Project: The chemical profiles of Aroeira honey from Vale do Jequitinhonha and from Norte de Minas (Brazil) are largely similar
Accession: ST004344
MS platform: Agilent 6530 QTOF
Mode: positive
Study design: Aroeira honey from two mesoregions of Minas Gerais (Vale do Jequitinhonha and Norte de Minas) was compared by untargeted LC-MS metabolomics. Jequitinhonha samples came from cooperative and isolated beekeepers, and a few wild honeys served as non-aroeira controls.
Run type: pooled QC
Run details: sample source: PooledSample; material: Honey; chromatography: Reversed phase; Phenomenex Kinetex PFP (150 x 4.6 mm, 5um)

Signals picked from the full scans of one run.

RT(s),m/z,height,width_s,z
533,135.044,4.0e3,6,-
533,236.985,3.9e3,5,-
533,403.070,3.5e3,5,1
533,401.032,3.4e3,5,-
533,105.042,3.3e3,4,-
533,369.081,3.1e3,4,1
533,234.032,2.9e3,5,-
533,254.952,2.9e3,6,-
533,629.091,2.7e3,4,-
533,393.297,2.6e3,8,-
533,321.097,2.4e3,5,-
533,538.139,2.1e3,3,-
533,235.027,2.1e3,6,-
533,225.107,1.9e3,4,-
533,583.135,1.7e3,4,-
533,147.984,1.5e3,7,-
533,143.047,1.4e3,5,-
533,102.507,1.4e3,4,-
533,152.048,1.4e3,4,-
533,175.008,1.3e3,5,-
533,805.134,1.2e3,4,-
533,148.991,1.1e3,7,-
533,441.298,1.1e3,13,-
533,523.027,1.1e3,4,-
533,254.949,2.2e3,6,-
533,407.140,2.2e3,4,-
533,455.154,1.9e3,6,-
533,429.168,1.7e3,9,-
533,401.077,1.5e3,6,-
533,303.011,1.3e3,7,-
533,263.027,1.3e3,5,-
533,313.176,1.1e3,9,-
534,118.981,3.1e3,6,-
534,287.110,2.2e3,14,-
534,535.237,2.0e3,4,-
534,243.114,1.5e3,4,-
534,222.999,1.5e3,6,-
534,161.057,1.3e3,7,-
534,499.143,4.6e3,4,1
534,238.978,2.9e3,8,-
534,115.054,1.6e3,3,-
534,123.045,1.2e3,4,-
535,121.051,4.3e3,5,-
535,195.092,2.9e3,4,-
535,305.149,2.4e3,4,-
535,513.158,2.2e3,6,-
535,143.071,1.8e3,5,-
535,170.071,1.4e3,4,-
535,389.173,1.4e3,9,-
535,175.121,1.2e3,4,-
535,116.070,1.2e3,9,-
535,353.302,1.2e3,7,-
535,131.071,1.1e3,3,-
535,267.063,1.1e3,15,-
536,130.065,4.4e3,4,-
536,267.119,2.6e3,4,-
536,343.131,1.4e3,5,-
536,242.117,1.3e3,4,-
536,463.172,1.1e3,4,-
536,329.112,1.8e3,7,-
536,265.024,1.3e3,15,-
536,217.104,1.3e3,4,-
537,365.153,1.2e3,6,-
537,281.100,1.1e3,6,-
537,299.104,2.8e3,4,-
537,359.134,1.6e3,5,-
538,345.153,1.1e3,5,-
538,327.203,3.4e3,4,-
538,133.065,1.7e3,7,-
538,345.149,1.4e3,7,-
538,138.964,1.3e3,13,-
538,365.160,1.1e3,5,-
539,151.076,1.5e3,6,-
539,104.052,1.5e3,7,-
539,118.066,4.7e3,6,1
539,117.058,4.3e3,5,-
539,128.050,3.2e3,4,-
539,104.050,1.8e3,6,-
539,409.154,1.4e3,5,-
539,126.968,1.2e3,10,-
539,480.254,1.1e3,7,-
540,153.128,4.8e3,5,-
540,351.134,2.3e3,5,1
540,218.117,2.1e3,10,-
540,200.165,1.1e3,5,-
540,135.117,4.3e3,4,-
540,325.073,2.1e3,4,-
540,255.092,1.3e3,6,-
540,128.953,1.2e3,4,-
540,264.122,1.2e3,6,-
541,451.214,3.6e3,3,-
541,257.125,2.4e3,5,-
541,195.156,2.2e3,3,-
541,289.096,2.0e3,5,-
541,461.244,1.9e3,3,-
541,105.070,1.7e3,11,-
541,209.086,1.6e3,4,-
541,263.073,1.4e3,5,-
541,133.101,1.2e3,9,-
541,435.237,1.1e3,3,-
541,261.040,1.1e3,6,-
541,107.086,3.0e3,3,-
541,221.119,1.5e3,4,-
541,142.999,1.1e3,5,-
542,289.123,2.4e3,4,-
542,305.157,1.8e3,8,-
542,128.143,1.1e3,4,-
542,105.035,1.3e3,4,-
543,158.061,1.1e3,4,-
543,223.064,1.1e3,21,-
543,363.163,2.8e3,4,-
543,225.110,2.4e3,6,-
543,263.137,1.7e3,5,-
543,331.131,1.4e3,22,-
543,317.121,1.2e3,7,-
544,285.159,1.7e3,4,-
544,116.931,1.3e3,11,-
544,217.107,1.2e3,10,-
544,299.103,3.6e3,4,-
545,245.136,2.8e3,11,-
545,349.099,1.6e3,18,-
545,329.115,1.5e3,5,-
545,276.158,1.8e3,5,-
545,161.062,1.6e3,4,-
545,339.168,1.4e3,4,-
545,127.038,1.2e3,24,-
546,195.092,2.9e3,5,-
546,275.147,2.8e3,5,-
546,289.127,2.2e3,8,-
546,122.968,1.1e3,12,-
546,305.152,2.3e3,5,-
546,167.108,1.5e3,5,-
546,149.095,1.4e3,8,-
546,186.149,1.3e3,11,-
546,365.111,1.2e3,5,-
546,175.919,1.1e3,8,-
547,267.121,2.8e3,6,-
547,359.130,2.2e3,5,-
548,149.058,1.7e3,8,-
548,488.158,1.7e3,5,-
548,343.136,1.4e3,7,-
548,166.959,1.3e3,8,-
548,455.154,3.6e3,4,1
548,366.117,3.0e3,5,1
548,347.124,2.9e3,5,-
548,344.135,2.5e3,5,-
548,943.994,1.2e3,11,-
549,357.116,2.1e3,4,-
549,310.129,1.1e3,7,-
549,259.115,1.1e3,4,-
549,223.095,1.7e3,6,-
549,131.049,1.3e3,3,-
549,156.078,1.2e3,5,-
549,357.210,1.1e3,4,-
550,377.142,1.8e3,5,-
550,217.104,1.1e3,7,-
550,379.151,3.6e3,6,-
550,176.986,1.8e3,4,-
550,361.140,1.4e3,9,-
550,107.049,1.3e3,7,-
551,121.029,3.6e3,8,-
551,291.083,1.5e3,5,-
551,553.269,1.5e3,3,-
551,349.144,1.2e3,10,-
551,256.098,1.1e3,8,-
551,143.002,3.3e3,5,-
551,289.089,2.9e3,3,-
551,541.225,2.4e3,5,-
551,383.298,2.1e3,5,-
551,597.294,2.0e3,4,-
551,365.125,2.0e3,4,-
551,533.264,1.5e3,4,-
551,111.012,1.5e3,7,-
551,245.023,1.5e3,3,-
551,307.068,1.4e3,5,-
552,271.066,4.1e3,5,-
552,415.238,3.8e3,4,1
552,253.053,3.0e3,5,-
552,527.230,2.8e3,4,-
552,497.235,2.7e3,4,-
552,225.060,2.6e3,4,-
552,393.123,2.6e3,4,-
552,309.095,2.4e3,5,-
552,249.093,2.1e3,6,-
552,581.266,2.0e3,3,-
552,321.097,2.0e3,6,-
552,123.117,2.0e3,10,-
552,401.252,1.6e3,3,-
552,142.949,1.6e3,5,-
552,449.194,1.6e3,13,-
552,277.096,1.6e3,4,-
552,323.107,1.4e3,9,-
552,195.076,1.3e3,4,-
552,341.058,1.3e3,3,-
552,551.254,1.3e3,6,-
552,399.260,1.3e3,4,-
552,248.096,1.2e3,6,-
552,579.083,1.1e3,3,-
552,245.020,1.1e3,4,-
552,157.053,1.1e3,4,-
